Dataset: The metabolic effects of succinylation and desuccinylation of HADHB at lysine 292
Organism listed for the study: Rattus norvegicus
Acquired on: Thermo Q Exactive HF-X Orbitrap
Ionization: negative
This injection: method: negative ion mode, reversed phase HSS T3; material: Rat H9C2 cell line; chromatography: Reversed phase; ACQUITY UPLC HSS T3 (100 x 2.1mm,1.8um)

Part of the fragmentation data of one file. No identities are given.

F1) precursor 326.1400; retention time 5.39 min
strong, above 25% of base peak:
134.0457
medium, 5-25%:
326.1412 59.0127 254.1152 150.0002 80.9639 78.9578 79.9560 200.0377
weak, below 5%:
256.0961 114.9822 167.0437 236.0642 183.0121 90.0334 99.9248 149.0598 193.0583

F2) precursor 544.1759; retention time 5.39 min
strong, above 25% of base peak:
152.9945 78.9577
medium, 5-25%:
236.0639 326.0396 193.0583 167.0438
weak, below 5%:
96.9681 128.0346 143.0456 171.0061 294.0698 457.2361

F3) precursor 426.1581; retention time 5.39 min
strong, above 25% of base peak:
78.9577 158.9250 134.0457
medium, 5-25%:
87.0441 426.1576 80.9641 79.9561 272.9578 230.1165 106.9795 96.9681 408.0129 328.0458
weak, below 5%:
338.1068 116.9270 268.0632 215.0951

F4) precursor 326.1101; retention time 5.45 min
strong, above 25% of base peak:
134.0456
medium, 5-25%:
226.0522 59.0126 78.9576 79.9559 80.9638 200.0379 183.0120 96.9679
weak, below 5%:
106.9796 167.0436 193.0583 236.0642 96.9589 99.9248 61.9871 150.0000 201.1116

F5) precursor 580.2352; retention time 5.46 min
strong, above 25% of base peak:
281.2464 78.9578 152.9946
medium, 5-25%:
59.0127 283.2620 282.2510 196.8922 224.0697 96.9681
weak, below 5%:
179.8922 141.9590 128.0351 506.3270 115.9196 143.0452 284.2680 116.9270 178.8838

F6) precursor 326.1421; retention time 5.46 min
strong, above 25% of base peak:
134.0456 326.1413
medium, 5-25%:
226.0523 79.9560 59.0128 80.9641 78.9577 96.9681 200.0368 106.9797
weak, below 5%:
183.0124 167.0437 309.2084 201.1147 83.0494 148.1129 61.9871 236.0681

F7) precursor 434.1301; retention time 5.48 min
strong, above 25% of base peak:
87.0075 152.9946 78.9577
medium, 5-25%:
59.0126 98.0596 96.9683 285.9749 284.9742 96.9589 80.9640
weak, below 5%:
79.9560 116.9270 91.0209 61.9876 286.9730 255.2322 170.0434 171.0044

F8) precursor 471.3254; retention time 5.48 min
strong, above 25% of base peak:
411.3056
medium, 5-25%:
412.3105 78.9579
weak, below 5%:
413.3103 116.9283 96.9599 96.9691 79.9568 347.2871 59.0132

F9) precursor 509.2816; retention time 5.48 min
strong, above 25% of base peak:
96.9682 78.9578 283.2619 281.2460
medium, 5-25%:
152.9945 411.3046 284.2677
weak, below 5%:
282.2513 116.9272 412.3099

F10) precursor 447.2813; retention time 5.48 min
strong, above 25% of base peak:
411.3058 78.9577
medium, 5-25%:
412.3100 96.9590 59.0126 80.9640 116.9270 96.9681 134.0457
weak, below 5%:
74.0235 210.9993 79.9560 312.9485 283.2622 152.9946 301.0163 61.9871 87.0074

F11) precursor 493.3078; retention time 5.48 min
strong, above 25% of base peak:
411.3063
medium, 5-25%:
78.9578 412.3109 152.9947 493.3078
weak, below 5%:
59.0127 269.2487 433.2817 347.2858 451.2922

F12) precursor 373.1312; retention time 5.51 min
strong, above 25% of base peak:
91.0208 317.0713 237.1108 115.9195
medium, 5-25%:
78.9576 59.0126 316.0610 272.0739 74.9900 358.9902 257.0490 193.1216 116.9270 79.9560 92.9998 357.0130 100.9327 96.9691

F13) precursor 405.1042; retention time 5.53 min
strong, above 25% of base peak:
59.0128 80.9641 405.1007 96.9589 78.9578
medium, 5-25%:
79.9562 138.9689 345.0825 207.0832 96.9681 116.9270
weak, below 5%:
57.0336 168.9631 83.0494 61.9871 87.0074 158.9251 134.0457

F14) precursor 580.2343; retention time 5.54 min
strong, above 25% of base peak:
281.2464 78.9578 152.9947
medium, 5-25%:
59.0128 282.2513 283.2626 196.8927 224.0694
weak, below 5%:
96.9683 179.8920 165.0554 141.9587 506.3252 128.0350 284.2675 143.0451 115.9196 168.0426

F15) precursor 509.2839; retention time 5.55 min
strong, above 25% of base peak:
283.2620 281.2459 152.9943 78.9576 96.9680 284.2677
medium, 5-25%:
282.2511 224.0699 116.9268
weak, below 5%:
411.3059 168.0426 140.0106 171.0068 242.0796 153.9990 509.2845 79.9560 59.0127

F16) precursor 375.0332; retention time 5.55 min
strong, above 25% of base peak:
78.9578 226.9969
medium, 5-25%:
91.0210 59.0128 79.9560 80.9641 116.9272 96.9682 358.9914 74.9897
weak, below 5%:
227.9953 295.2255 96.9589 293.2103 282.9963 93.0000 81.0337 125.0234

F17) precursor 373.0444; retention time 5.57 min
strong, above 25% of base peak:
91.0208
medium, 5-25%:
59.0126 115.9194 74.9899 358.9890 78.9576 317.0709 237.1103 357.0129 92.9997 116.9270 79.9559 272.0747 316.0627 259.0954 100.9324
weak, below 5%:
96.9681 149.0090

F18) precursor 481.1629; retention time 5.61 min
strong, above 25% of base peak:
283.2622
medium, 5-25%:
284.2679 78.9577 196.0382 255.2320 140.0107 152.9946
weak, below 5%:
214.0491

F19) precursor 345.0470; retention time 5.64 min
strong, above 25% of base peak:
80.9640 177.0360 78.9577 87.0440
medium, 5-25%:
162.0125 96.9681 59.0127 79.9559 134.0459 268.9421 96.9593 345.0469
weak, below 5%:
284.9742 116.9270 178.0418 280.9832 61.9871 57.0336

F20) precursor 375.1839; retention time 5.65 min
strong, above 25% of base peak:
78.9576 79.9559 226.9960 91.0208 358.9924 63.9615 59.0126 282.9956
medium, 5-25%:
357.0120 80.9640 295.2255 191.0748 360.9933 116.9270 74.9900 301.0051 96.9680 375.1848

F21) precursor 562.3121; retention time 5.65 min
strong, above 25% of base peak:
283.2621 78.9576
medium, 5-25%:
284.2683 196.0381 152.9945 140.0109 143.0709 96.9681
weak, below 5%:
116.9270 59.0127 480.3051 143.0452 365.3379 196.8927 337.3149 96.9589 214.0491 128.0346

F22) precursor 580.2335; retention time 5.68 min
strong, above 25% of base peak:
281.2464 78.9578 152.9946
medium, 5-25%:
59.0128 283.2623 282.2520 196.8928 224.0697
weak, below 5%:
141.9590 143.0451 179.8900 506.3256 128.0346 96.9683 284.2682 116.9271 168.0423 115.9200

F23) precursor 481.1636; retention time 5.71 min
strong, above 25% of base peak:
283.2622
medium, 5-25%:
284.2679 78.9577 196.0383 255.2321 140.0107
weak, below 5%:
152.9945 214.0492

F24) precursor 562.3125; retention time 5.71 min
strong, above 25% of base peak:
283.2622 78.9577
medium, 5-25%:
284.2679 196.0385 152.9942 140.0098 143.0709 96.9681
weak, below 5%:
480.3051 116.9270 143.0452 96.9589 196.8927 365.3379 128.0346 115.0390 59.0127 337.3149

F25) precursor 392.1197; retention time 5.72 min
strong, above 25% of base peak:
87.0073 78.9576
medium, 5-25%:
59.0125 98.0595 96.9588 96.9680 80.9636 170.0450 116.9266 143.9008 79.9559 87.0440
weak, below 5%:
170.9876 226.9970 255.2322 117.9269 99.9248 61.9871

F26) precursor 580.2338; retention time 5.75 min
strong, above 25% of base peak:
281.2464 78.9578
medium, 5-25%:
152.9948 59.0128 282.2516 283.2626 224.0699 196.8928
weak, below 5%:
179.8897 506.3223 141.9588 143.0454 168.0422 498.2884 115.9199 96.9684 116.9269 128.0347

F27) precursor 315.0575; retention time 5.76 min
strong, above 25% of base peak:
83.0493 223.0291 187.1334
medium, 5-25%:
145.0495 297.0469 81.0336 101.0591 224.0264 59.0127
weak, below 5%:
149.0087 127.0388 299.0248 264.9840 253.1780 297.1679 91.0210 255.2311 281.0133

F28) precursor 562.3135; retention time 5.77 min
strong, above 25% of base peak:
283.2621 78.9577
medium, 5-25%:
152.9945 196.0379 284.2682 140.0109 96.9680
weak, below 5%:
143.0708 143.0452 480.3051 116.9270 59.0127 128.0346 96.9589 214.0491 365.3379 196.8927 74.0235

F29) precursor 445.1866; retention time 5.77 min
strong, above 25% of base peak:
149.0596 78.9575
medium, 5-25%:
96.9589 105.0694 59.0126 80.9640 79.9560 96.9681 57.0336 152.9946 97.0645 150.0632 116.9270
weak, below 5%:
134.0457 301.0275 61.9871 332.9353 445.1895

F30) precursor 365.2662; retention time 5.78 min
strong, above 25% of base peak:
283.2625
medium, 5-25%:
59.0128 78.9578 96.9589 268.1147 112.9359 284.2673 116.9270 79.9560 80.9640 96.9681
weak, below 5%:
87.0074 200.9525 115.9196 130.0313 329.2296 235.1325 61.9871

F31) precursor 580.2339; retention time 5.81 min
strong, above 25% of base peak:
281.2464 78.9578
medium, 5-25%:
152.9947 59.0128 224.0696 282.2516 283.2621 196.8927
weak, below 5%:
141.9591 506.3243 179.8902 96.9684 115.9199 284.2678 99.9246 168.0426 242.0791 128.0348

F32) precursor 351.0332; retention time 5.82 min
strong, above 25% of base peak:
155.9873 87.0074 79.9559 78.9577 80.9640
medium, 5-25%:
63.9616 96.9587 116.9267 59.0126 98.0596 96.9680 171.9833 269.1214 223.0295 219.1024 74.0235 297.0472 170.0457

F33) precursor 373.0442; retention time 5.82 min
strong, above 25% of base peak:
91.0208 357.0120 225.0049 78.9576 59.0127
medium, 5-25%:
358.9904 74.9900 208.9734 93.0000 79.9559 96.9681 358.0136 116.9270 80.9640 149.0090 150.9870
weak, below 5%:
57.0336 61.9871

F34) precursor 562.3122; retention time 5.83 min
strong, above 25% of base peak:
283.2620 78.9576
medium, 5-25%:
196.0383 152.9944 284.2682 140.0107 143.0706 143.0443 480.3038
weak, below 5%:
128.0346 365.3454 196.8957 96.9681 116.9270 96.9589 59.0127 337.3083 141.9586

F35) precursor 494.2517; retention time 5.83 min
strong, above 25% of base peak:
152.9944 78.9576 269.2482
medium, 5-25%:
267.2304 297.2397 96.9680 140.0103 269.2113 196.0393 412.3113 59.0126
weak, below 5%:
407.2196 168.0428 283.2593 224.0701 116.9270 411.3059 171.0044

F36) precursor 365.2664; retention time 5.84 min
strong, above 25% of base peak:
78.9577 283.2616
medium, 5-25%:
59.0127 96.9589
weak, below 5%:
268.1128 96.9681 116.9269 284.2670 80.9640 79.9560

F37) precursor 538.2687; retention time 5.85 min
strong, above 25% of base peak:
283.2621 78.9577 152.9944
medium, 5-25%:
196.0383 464.3177 284.2681 224.0694 59.0129 96.9684 140.0106 239.2380 480.3051
weak, below 5%:
309.2785 116.9270 96.9589 168.0426 143.0452 134.0474

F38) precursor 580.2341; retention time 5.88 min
strong, above 25% of base peak:
281.2464 78.9578
medium, 5-25%:
152.9946 59.0128 224.0700 282.2521 283.2622 196.8926
weak, below 5%:
506.3242 179.8900 141.9586 96.9682 168.0430 178.8840 116.9269 115.9197 242.0795

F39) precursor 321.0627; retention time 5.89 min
strong, above 25% of base peak:
223.0259 261.0423
medium, 5-25%:
99.9249 78.9578 59.0128 224.0269 279.0367 99.0048 306.9566
weak, below 5%:
262.0412 143.1060 91.0210 80.9641 96.9683 309.9449

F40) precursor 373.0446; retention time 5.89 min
strong, above 25% of base peak:
78.9577 357.0122 225.0053 91.0208
medium, 5-25%:
59.0128 358.9899 208.9764 294.2419 74.9893 96.9682 79.9559 80.9642 149.9862 358.0136 150.9870 266.9636 282.9963 116.9270

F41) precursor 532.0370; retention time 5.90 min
strong, above 25% of base peak:
532.0308 294.9587
medium, 5-25%:
368.9778 312.9665 78.9578 384.0004 255.2323 309.9802 278.9269 152.9951 458.0131 310.9856 307.2621
weak, below 5%:
256.2375 223.0261 295.9559 326.9473 59.0127

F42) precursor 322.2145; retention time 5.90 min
strong, above 25% of base peak:
78.9577 99.9248
medium, 5-25%:
224.0266 306.9560 262.0413 225.0230 309.9445
weak, below 5%:
59.0127 173.9437 96.9681 322.2122 223.0296 280.0407 100.9252

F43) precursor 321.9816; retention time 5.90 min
strong, above 25% of base peak:
78.9577 223.0259 99.9248 261.0424
medium, 5-25%:
224.0269 321.9831 59.0127 306.9566 262.0412 309.9456 279.0357 96.9681 225.0233
weak, below 5%:
99.0057 173.9438 80.9640 100.9253 91.0206

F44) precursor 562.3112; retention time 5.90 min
strong, above 25% of base peak:
283.2627 78.9579
medium, 5-25%:
196.0358 284.2685 152.9951 140.0109 143.0708 480.3069
weak, below 5%:
365.3454 143.0452 116.9270 96.9681 196.8927 128.0346 115.0390 99.9248 214.0491 59.0127

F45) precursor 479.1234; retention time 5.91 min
strong, above 25% of base peak:
283.2623
medium, 5-25%:
78.9578 281.2464 196.0383 255.2321 223.0259 140.0108
weak, below 5%:
282.2515 152.9947 214.0493 91.0210

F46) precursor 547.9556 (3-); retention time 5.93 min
strong, above 25% of base peak:
152.9945 529.9410
medium, 5-25%:
280.8615 511.9340 153.9989 394.8881 460.2506 336.8893 530.9517
weak, below 5%:
154.9988 461.2633 196.0376 171.0038 321.8651 322.8717 116.9270 140.0106 128.0346

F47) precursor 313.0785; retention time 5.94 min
strong, above 25% of base peak:
91.0210
medium, 5-25%:
121.0280 74.9894 78.9578 209.1527 59.0128 93.0003 80.9640
weak, below 5%:
295.2255 96.9681 269.1544 79.9560 116.9270 210.1562 295.1928 269.1117 134.0457 89.0230

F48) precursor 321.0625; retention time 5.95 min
strong, above 25% of base peak:
223.0290 78.9577 99.9247 261.0419
medium, 5-25%:
59.0126 80.9639 224.0257 99.0056 306.9629 96.9588 279.0354 96.9681
weak, below 5%:
79.9560 309.9452 91.0209 262.0410 246.9681 57.0336

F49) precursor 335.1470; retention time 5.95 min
strong, above 25% of base peak:
209.1525
medium, 5-25%:
80.9641 78.9578 96.9590 79.9561 210.1564 59.0127
weak, below 5%:
253.1439 96.9681 74.0235 57.0336 116.9270 209.1297 87.0440

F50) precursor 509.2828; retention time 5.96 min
strong, above 25% of base peak:
96.9681 78.9577
medium, 5-25%:
281.2463
weak, below 5%:
152.9945 411.3063 283.2625

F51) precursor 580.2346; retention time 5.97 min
strong, above 25% of base peak:
281.2468 78.9579 152.9949
medium, 5-25%:
59.0128 283.2626 196.8932 282.2525 224.0698 179.8906 96.9681
weak, below 5%:
411.3059 141.9586 143.0452 506.3240 115.9196 284.2680 235.9163 99.9248

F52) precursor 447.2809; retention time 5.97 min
strong, above 25% of base peak:
411.3066
medium, 5-25%:
412.3104
weak, below 5%:
411.3686 74.0235 347.2871 348.6599 234.1063

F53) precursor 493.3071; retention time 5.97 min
strong, above 25% of base peak:
411.3052
medium, 5-25%:
412.3098 493.3068 433.2819 78.9576 152.9943
weak, below 5%:
347.2867 59.0126

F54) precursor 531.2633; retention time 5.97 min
strong, above 25% of base peak:
96.9681 78.9577
medium, 5-25%:
411.3048 531.2664 96.9589 513.2547 116.9269
weak, below 5%:
412.3101 117.9269 495.2304 514.2551

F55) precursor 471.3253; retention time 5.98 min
strong, above 25% of base peak:
411.3059
medium, 5-25%:
412.3105
weak, below 5%:
347.2875

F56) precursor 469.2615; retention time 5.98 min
strong, above 25% of base peak:
469.2662 411.3058
medium, 5-25%:
412.3103 78.9577
weak, below 5%:
410.2960 152.9945 347.2884 346.2818

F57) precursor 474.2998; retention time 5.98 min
strong, above 25% of base peak:
61.9871
medium, 5-25%:
413.3086 414.3118 78.9577
weak, below 5%:
134.0455 412.3087

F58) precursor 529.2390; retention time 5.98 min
strong, above 25% of base peak:
116.9270
medium, 5-25%:
411.3044 412.3097 117.9269 99.9248
weak, below 5%:
494.2274 78.9577 280.8608

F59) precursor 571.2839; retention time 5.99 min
strong, above 25% of base peak:
152.9946 78.9577 255.2321
medium, 5-25%:
241.0114 96.9681 315.0456 153.9989 571.2811
weak, below 5%:
256.2372 536.1639 171.0046 160.8416

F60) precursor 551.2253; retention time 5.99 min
strong, above 25% of base peak:
116.9270
medium, 5-25%:
117.9268
weak, below 5%:
78.9577

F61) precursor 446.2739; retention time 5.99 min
strong, above 25% of base peak:
411.3059
weak, below 5%:
410.2968 78.9579 149.0602

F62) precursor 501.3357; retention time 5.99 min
strong, above 25% of base peak:
89.0230
medium, 5-25%:
411.3048 304.2368
weak, below 5%:
78.9577 87.0075 412.3100

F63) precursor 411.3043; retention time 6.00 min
strong, above 25% of base peak:
411.3058
weak, below 5%:
347.2870 346.2823 349.3036 348.2968 290.2212 367.3166 366.3092 291.2249 328.2697 357.2729 71.0459 253.2131 409.2895

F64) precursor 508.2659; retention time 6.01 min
strong, above 25% of base peak:
96.9680 78.9576
medium, 5-25%:
281.2458 152.9944 283.2619 411.3050
weak, below 5%:
412.3100

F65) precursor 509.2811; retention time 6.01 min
strong, above 25% of base peak:
96.9682 78.9578
medium, 5-25%:
281.2456
weak, below 5%:
152.9946 411.3046 283.2615

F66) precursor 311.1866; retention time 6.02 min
strong, above 25% of base peak:
223.2048 144.1092
medium, 5-25%:
267.1975 183.0121 224.2107 249.1870 59.0128
weak, below 5%:
80.9642 293.2102 78.9578 79.9562 61.9873 293.1725 145.1134 265.1791 184.0182 229.1788 143.1058

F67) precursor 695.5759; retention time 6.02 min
strong, above 25% of base peak:
411.3066
medium, 5-25%:
78.9579 412.3112 152.9948 255.2322
weak, below 5%:
115.0377 96.9681 116.9270 283.1906 143.0452 59.0127 283.2622 347.2871 238.2164 301.0219 128.0346

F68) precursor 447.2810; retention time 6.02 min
strong, above 25% of base peak:
411.3061
medium, 5-25%:
412.3111 74.0235 301.0163 78.9577 216.7916
weak, below 5%:
96.9589 378.0284 99.0788

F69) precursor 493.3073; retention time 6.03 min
strong, above 25% of base peak:
411.3057
medium, 5-25%:
412.3104 493.3097 433.2827
weak, below 5%:
78.9578 347.2866 152.9953 414.2686 59.0137

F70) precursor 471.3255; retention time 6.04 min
strong, above 25% of base peak:
411.3057
medium, 5-25%:
412.3106
weak, below 5%:
347.2885 78.9582

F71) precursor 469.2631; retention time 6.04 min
strong, above 25% of base peak:
469.2659 411.3056
medium, 5-25%:
412.3105 78.9577
weak, below 5%:
152.9944 347.2878 410.2974 96.9680

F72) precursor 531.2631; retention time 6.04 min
strong, above 25% of base peak:
96.9681 78.9578
medium, 5-25%:
411.3058 96.9589 531.2678 513.2560
weak, below 5%:
412.3108 116.9271 514.2560 152.9944 495.2325

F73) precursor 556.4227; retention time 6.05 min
strong, above 25% of base peak:
411.3059
medium, 5-25%:
412.3106 78.9578 281.2462
weak, below 5%:
347.2873 152.9946 241.0116

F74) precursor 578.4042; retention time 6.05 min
strong, above 25% of base peak:
411.3059
medium, 5-25%:
412.3104 144.1092 78.9578 283.2622 578.4117 433.2825 152.9949
weak, below 5%:
347.2879 115.0391 96.9683 414.2667 59.0129 279.2322
